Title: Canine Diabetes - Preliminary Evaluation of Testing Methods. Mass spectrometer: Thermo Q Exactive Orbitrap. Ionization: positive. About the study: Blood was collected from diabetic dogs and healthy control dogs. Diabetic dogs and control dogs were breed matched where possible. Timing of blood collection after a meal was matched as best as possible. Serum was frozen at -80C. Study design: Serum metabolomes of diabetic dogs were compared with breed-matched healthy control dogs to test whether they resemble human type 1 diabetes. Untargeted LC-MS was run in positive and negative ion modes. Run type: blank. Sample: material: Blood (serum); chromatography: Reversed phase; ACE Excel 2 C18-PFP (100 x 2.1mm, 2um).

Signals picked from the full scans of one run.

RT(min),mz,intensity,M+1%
8.05,201.0987,1.0e5,-
8.06,149.0231,5.4e5,9
8.06,167.0328,2.5e5,10
8.07,88.0756,2.7e5,-
8.07,144.0203,1.7e5,-
8.07,164.5336,1.3e5,-
8.07,73.5316,1.2e5,-
8.08,79.0178,3.5e5,-
8.08,83.5168,2.2e5,-
8.08,253.1402,1.3e5,-
8.09,271.1147,1.3e5,-
8.09,269.1352,2.0e5,8
8.10,147.0993,1.4e5,-
8.10,253.1040,1.0e5,-
8.10,520.3320,2.1e5,21
8.10,191.0746,1.3e5,-
8.11,84.0637,3.7e5,-
8.11,75.0298,2.0e5,-
8.11,170.5612,2.0e5,33
8.11,90.5067,1.9e5,-
8.11,297.1301,9.3e4,-
8.11,174.1101,4.9e5,-
8.11,79.0178,4.1e5,-
8.11,171.0882,2.9e5,-
8.11,176.1258,2.7e5,14
8.11,145.0851,1.2e5,-
8.11,243.1203,7.3e5,17
8.11,329.1561,2.7e5,16
8.12,281.1353,1.3e5,-
8.13,83.5168,1.9e5,-
8.13,88.5089,9.9e4,-
8.14,77.9985,1.5e5,-
8.15,166.0860,6.0e5,10
8.15,169.0855,4.3e5,9
8.16,83.5169,2.2e5,-
8.16,191.0675,1.3e5,-
8.16,82.0191,1.2e5,-
8.16,82.0221,5.4e5,-
8.17,88.0757,2.9e5,-
8.17,91.0242,2.7e5,-
8.18,83.5169,2.0e5,-
8.18,73.5316,1.1e5,-
8.18,95.0438,2.2e5,-
8.18,90.5067,1.8e5,-
8.18,154.9898,5.1e5,5
8.18,102.0066,2.6e5,-
8.19,296.1314,3.8e5,20
8.19,79.0178,3.8e5,-
8.19,130.5088,1.9e5,-
8.19,283.1145,9.8e4,-
8.20,88.0757,2.6e5,-
8.20,82.0221,5.3e5,-
8.20,267.1196,2.1e5,15
8.20,83.5168,1.9e5,-
8.20,82.0190,1.1e5,-
8.21,564.3581,1.5e5,23
8.21,217.0937,9.7e4,-
8.22,211.0936,3.8e5,11
8.22,329.1560,1.2e5,-
8.23,82.0221,5.5e5,-
8.23,88.0756,2.8e5,-
8.23,77.9985,1.3e5,-
8.23,210.1097,1.2e5,-
8.23,188.1276,3.8e5,11
8.23,170.1172,3.6e5,11
8.23,269.1352,2.3e5,16
8.23,90.5481,1.0e5,-
8.25,83.5168,1.9e5,-
8.26,88.0756,2.7e5,-
8.27,73.5316,1.3e5,-
8.27,168.0652,1.0e5,-
8.27,295.1144,1.3e5,-
8.28,265.1039,1.7e5,16
8.28,202.1438,1.6e5,-
8.28,91.5044,9.5e4,-
8.29,83.5168,2.0e5,-
8.29,77.9985,1.4e5,-
8.30,82.0220,5.1e5,-
8.31,73.5316,1.4e5,-
8.32,83.5168,2.1e5,-
8.32,79.0178,3.1e5,-
8.32,123.0400,1.1e5,-
8.33,192.1013,3.6e5,9
8.33,88.0756,2.7e5,-
8.33,95.0437,2.2e5,-
8.33,83.5168,2.2e5,-
8.33,231.1221,1.2e5,-
8.33,91.5045,9.5e4,-
8.34,88.0756,2.8e5,-
8.34,271.1144,3.8e5,13
8.35,137.1322,2.1e5,-
8.36,73.5316,1.2e5,-
8.36,83.5168,2.0e5,-
8.36,269.1352,1.1e5,-
8.37,234.1310,5.9e5,15
8.37,79.0178,3.4e5,-
8.37,82.0221,5.6e5,-
8.38,209.1142,3.9e5,9
8.38,169.1219,2.2e5,15
8.38,180.0804,2.0e5,-
8.38,151.1114,1.2e5,-
8.39,150.1274,1.5e5,-
8.39,88.5089,9.8e4,-
8.39,195.1180,9.7e4,-
8.40,90.5067,2.0e5,-
8.40,168.1091,1.6e5,35
8.40,235.0933,1.2e5,-
8.40,102.0065,2.6e5,-
8.40,290.1588,1.2e5,-
8.41,295.1144,3.6e5,15
8.41,82.0221,5.8e5,-
8.41,73.5316,1.2e5,-
8.42,170.0819,5.5e5,-
8.42,172.1328,5.4e5,-
8.42,251.1846,2.5e5,-
8.42,273.1664,3.9e5,-
8.42,83.5169,2.3e5,-
8.42,169.0756,2.1e5,-
8.42,265.1039,9.9e4,-
8.42,187.0961,9.4e4,-
8.43,82.0220,6.1e5,-
8.43,271.1144,3.8e5,15
8.43,88.0756,2.7e5,-
8.45,83.5168,2.2e5,-
8.45,109.1012,1.7e5,-
8.45,73.5316,1.3e5,-
8.45,128.1068,1.3e5,-
8.45,164.1429,1.1e5,-
8.46,77.9985,1.4e5,-
8.46,82.0220,5.4e5,-
8.46,88.0756,2.8e5,-
8.46,73.5316,1.3e5,-
8.47,82.0221,5.8e5,-
8.49,102.0070,2.4e5,-
8.49,155.0362,1.1e5,-
8.50,229.1405,2.7e5,-
8.50,91.5237,1.6e5,-
8.50,207.1585,2.6e5,11
8.51,459.2554,3.3e5,19
8.51,119.0894,1.5e5,-
8.51,213.0176,5.5e5,-
8.51,141.5318,3.3e5,-
8.51,385.2186,2.9e5,20
8.51,201.0500,1.8e5,-
8.51,148.0391,1.8e5,-
8.51,138.5145,1.7e5,-
8.51,221.9984,1.6e5,-
8.51,298.0338,1.3e5,-
8.51,136.5310,1.1e5,-
8.51,129.5093,1.1e5,-
8.51,225.0386,9.2e4,-
8.52,84.0637,3.8e5,-
8.52,74.0234,3.3e5,-
8.52,228.9900,3.3e5,-
8.52,254.0440,2.8e5,-
8.52,175.0128,2.5e5,-
8.52,329.0418,2.1e5,-
8.52,354.0962,1.7e5,17
8.52,285.5208,1.3e5,-
8.52,157.0606,1.1e5,-
8.52,130.0240,1.1e5,-
8.52,313.0695,4.6e5,15
8.52,505.1329,2.9e5,26
8.52,158.5259,2.4e5,-
8.52,305.0287,2.3e5,-
8.52,405.0804,1.9e5,-
8.52,197.5092,1.7e5,26
8.52,359.0750,1.5e5,-
8.52,278.0602,1.2e5,-
8.52,135.0419,1.1e5,-
8.52,147.0178,9.7e4,-
8.52,82.0220,4.5e5,-
8.52,257.0072,3.2e5,-
8.52,318.0486,2.7e5,13
8.52,278.1590,2.1e5,-
8.52,128.0276,9.9e4,-
8.53,306.1902,3.5e5,13
8.53,283.1144,4.6e5,14
8.53,329.1560,1.3e5,-
8.53,341.1559,1.0e5,-
8.54,363.2366,1.8e5,19
8.54,88.5089,1.0e5,-
8.54,285.1304,1.2e5,-
8.55,83.5168,2.1e5,-
8.56,88.0756,2.9e5,-
8.56,82.0221,6.1e5,-
8.56,73.5316,1.3e5,-
8.56,83.5168,2.4e5,-
8.56,168.5647,2.1e5,20
8.57,157.0857,5.0e5,8
8.57,175.0960,2.4e5,5
8.57,235.0933,1.7e5,-
8.57,148.5533,1.4e5,-
8.57,213.1115,1.5e5,-
8.58,176.1256,1.0e5,-
8.58,99.0138,2.5e5,-
8.59,82.0191,1.3e5,-
8.59,73.5316,1.4e5,-
8.60,79.0178,2.9e5,-
8.60,88.0756,2.7e5,-
